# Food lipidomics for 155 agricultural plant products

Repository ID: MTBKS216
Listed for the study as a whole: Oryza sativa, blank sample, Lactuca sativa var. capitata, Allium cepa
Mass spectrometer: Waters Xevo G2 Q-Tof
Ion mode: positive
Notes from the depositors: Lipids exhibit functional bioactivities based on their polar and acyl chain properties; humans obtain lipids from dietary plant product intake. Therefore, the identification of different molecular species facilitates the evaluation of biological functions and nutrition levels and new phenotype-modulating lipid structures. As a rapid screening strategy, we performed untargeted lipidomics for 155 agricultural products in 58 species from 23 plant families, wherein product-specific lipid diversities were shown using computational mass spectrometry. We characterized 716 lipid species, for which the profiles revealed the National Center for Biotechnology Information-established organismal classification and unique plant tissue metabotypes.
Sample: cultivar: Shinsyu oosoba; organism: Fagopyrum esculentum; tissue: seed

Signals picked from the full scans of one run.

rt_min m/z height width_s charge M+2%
1.86 518.343 9.2e2 4 - -
1.86 213.149 8.2e2 17 - -
1.86 137.097 7.8e2 21 - -
1.86 265.140 6.4e2 2 - -
1.87 229.144 1.4e3 19 - -
1.87 283.264 7.2e2 5 - -
1.87 491.357 6.4e2 3 - -
1.87 187.135 6.3e2 3 - -
1.87 272.149 6.0e2 2 - -
1.88 183.139 6.5e2 25 - -
1.89 153.092 1.2e3 7 - -
1.89 253.141 1.1e3 5 - -
1.89 187.097 9.0e2 11 - -
1.90 127.077 7.2e2 9 - -
1.91 227.203 7.8e2 5 - -
1.91 193.142 6.5e2 4 - -
1.93 171.150 1.3e3 20 - -
1.93 245.142 8.7e2 10 - -
1.93 318.198 6.6e2 8 - -
1.93 199.169 6.4e2 7 - -
1.94 129.104 8.7e2 18 - -
1.94 267.148 8.2e2 4 - -
1.94 283.152 7.6e2 8 - -
1.94 181.086 7.4e2 5 - -
1.94 272.144 7.0e2 7 - -
1.94 201.109 6.6e2 6 - -
1.94 197.154 6.0e2 9 - -
1.95 269.245 1.7e3 2 - -
1.95 260.150 1.5e3 7 1 -
1.95 391.284 1.0e3 10 - -
1.95 286.170 7.0e2 4 - -
1.95 504.336 6.2e2 2 - -
1.96 255.159 1.2e3 22 - -
1.96 215.127 1.0e3 7 - -
1.96 251.189 9.8e2 8 - -
1.96 255.197 6.8e2 12 - -
1.97 199.097 1.0e3 9 - -
1.97 281.175 6.3e2 4 - -
1.98 598.376 1.8e3 7 1 -
1.98 139.050 1.0e3 21 - -
1.98 293.250 8.3e2 7 - -
1.98 225.109 7.5e2 4 - -
1.99 269.144 1.0e3 5 - -
1.99 197.120 8.9e2 15 - -
1.99 109.067 6.3e2 7 - -
1.99 269.174 6.1e2 7 - -
2.00 603.330 9.8e2 9 - -
2.00 339.284 8.2e2 5 - -
2.00 241.145 7.9e2 11 - -
2.00 305.246 6.1e2 10 - -
2.01 225.189 1.0e3 3 - -
2.01 195.136 9.2e2 8 - -
2.01 127.078 6.4e2 15 - -
2.02 309.235 7.3e2 5 - -
2.02 642.296 7.0e2 4 - -
2.03 353.266 1.4e3 3 - -
2.03 245.138 8.8e2 11 - -
2.03 195.140 8.6e2 6 - -
2.03 171.099 8.1e2 2 - -
2.03 165.091 7.4e2 8 - -
2.03 251.169 7.0e2 5 - -
2.05 370.294 1.5e3 3 - -
2.05 255.123 8.0e2 15 - -
2.05 225.149 6.2e2 14 - -
2.05 179.109 8.8e2 11 - -
2.05 197.158 6.4e2 7 - -
2.06 275.258 9.3e2 3 - -
2.06 235.173 6.6e2 6 - -
2.06 280.164 6.0e2 7 - -
2.07 263.239 1.2e3 4 - -
2.07 255.163 1.0e3 8 - -
2.07 185.082 8.5e2 9 - -
2.07 211.098 7.8e2 15 - -
2.07 341.302 6.9e2 7 - -
2.07 182.192 6.5e2 16 - -
2.09 199.167 9.4e2 12 - -
2.09 316.283 8.6e2 5 - -
2.09 246.172 8.3e2 15 - -
2.09 129.095 8.1e2 6 - -
2.09 193.122 7.3e2 4 - -
2.09 311.186 7.0e2 4 - -
2.09 197.154 6.8e2 8 - -
2.09 304.173 6.4e2 6 - -
2.10 171.151 1.2e3 7 - -
2.10 167.107 1.2e3 19 - -
2.10 288.183 1.0e3 5 - -
2.10 223.134 7.8e2 16 - -
2.10 127.112 6.6e2 7 - -
2.10 283.163 6.2e2 6 - -
2.11 251.184 1.1e3 11 - -
2.11 213.155 8.4e2 6 - -
2.11 626.391 8.2e2 6 - -
2.11 253.148 6.7e2 15 - -
2.11 276.148 6.5e2 6 - -
2.12 119.091 8.5e2 13 - -
2.12 243.126 6.3e2 16 - -
2.13 531.345 1.3e3 4 - -
2.13 336.319 7.0e2 7 - -
2.15 269.250 1.2e3 6 - -
2.15 262.162 7.0e2 11 - -
2.16 244.156 1.0e3 28 - -
2.16 255.233 8.2e2 12 - -
2.16 181.121 7.3e2 6 - -
2.16 151.100 6.7e2 5 - -
2.16 646.327 6.4e2 7 - -
2.18 205.084 1.5e3 4 - -
2.18 257.136 7.3e2 5 - -
2.18 187.095 6.0e2 8 - -
2.19 179.072 8.4e2 6 - -
2.19 260.150 7.9e2 5 - -
2.20 352.321 1.3e3 5 - -
2.20 195.132 9.5e2 8 - -
2.20 289.274 6.4e2 12 - -
2.21 383.312 9.5e2 5 - -
2.21 271.152 7.9e2 5 - -
2.21 257.211 6.1e2 6 - -
2.22 171.147 1.5e3 5 - -
2.22 187.099 7.5e2 11 - -
2.22 419.313 6.5e2 4 - -
2.22 412.300 6.2e2 4 - -
2.23 229.144 1.0e3 4 - -
2.23 197.115 9.3e2 9 - -
2.23 267.124 6.6e2 10 - -
2.24 251.189 9.2e2 4 - -
2.24 193.123 8.3e2 4 - -
2.24 255.235 7.6e2 4 - -
2.25 181.087 8.0e2 2 - -
2.25 125.096 6.8e2 8 - -
2.25 245.143 6.0e2 3 - -
2.26 239.130 1.3e3 3 - -
2.26 311.290 9.0e2 8 - -
2.26 195.137 6.8e2 3 - -
2.26 255.193 6.0e2 5 - -
2.28 188.957 1.5e3 6 - -
2.28 353.331 1.3e3 3 - -
2.28 391.281 1.1e3 4 - -
2.28 115.077 6.5e2 2 - -
2.28 215.126 6.1e2 8 - -
2.28 269.140 1.3e3 5 - -
2.28 405.261 8.5e2 6 - -
2.28 253.143 8.4e2 11 - -
2.29 139.047 1.7e3 2 - -
2.29 311.181 8.1e2 3 - -
2.29 243.122 7.8e2 3 - -
2.29 353.348 6.8e2 2 - -
2.29 237.148 6.0e2 6 - -
2.29 361.290 7.5e2 7 - -
2.29 185.080 7.1e2 4 - -
2.29 213.148 6.5e2 14 - -
2.30 193.143 6.6e2 5 - -
2.30 169.122 6.2e2 2 - -
2.30 256.263 6.0e2 5 - -
2.30 139.076 1.2e3 5 - -
2.30 199.171 6.1e2 10 - -
2.30 205.087 1.3e3 5 - -
2.30 213.153 9.7e2 3 - -
2.30 311.168 7.5e2 2 - -
2.30 255.128 6.6e2 1 - -
2.30 151.097 6.3e2 8 - -
2.30 389.263 6.1e2 7 - -
2.31 153.092 1.1e3 3 - -
2.31 211.099 8.5e2 5 - -
2.31 255.157 1.5e3 2 - -
2.31 239.121 1.1e3 3 - -
2.31 353.337 8.2e2 9 - -
2.31 267.121 7.8e2 6 - -
2.31 227.201 7.5e2 28 - -
2.31 295.189 6.6e2 5 - -
2.31 253.147 6.2e2 5 - -
2.33 201.111 1.3e3 4 - -
2.33 253.178 7.3e2 13 - -
2.33 243.127 6.0e2 3 - -
2.34 340.280 9.8e2 4 - -
2.34 171.152 9.6e2 8 - -
2.34 361.302 8.2e2 4 - -
2.36 190.958 1.4e3 37 - -
2.36 197.120 9.2e2 5 - -
2.36 281.244 8.9e2 4 - -
2.36 386.322 8.0e2 5 - -
2.36 237.145 7.0e2 4 - -
2.36 111.081 6.9e2 4 - -
2.36 255.122 6.7e2 5 - -
2.37 353.344 1.0e3 5 - -
2.37 262.164 8.9e2 9 - -
2.38 146.981 9.2e2 27 - -
2.38 293.183 7.4e2 4 - -
2.38 211.166 6.1e2 4 - -
2.38 213.139 1.4e3 3 - -
2.38 201.114 9.1e2 6 - -
2.38 241.144 9.1e2 9 - -
2.39 283.157 7.0e2 1 - -
2.39 677.456 6.5e2 7 - -
2.39 185.079 1.1e3 2 - -
2.39 280.166 6.3e2 5 - -
2.39 209.117 1.0e3 12 - -
2.39 139.114 7.8e2 2 - -
2.39 312.305 7.2e2 2 - -
2.39 170.091 6.7e2 2 - -
2.40 676.452 1.5e3 6 - -
2.40 185.118 1.3e3 27 - -
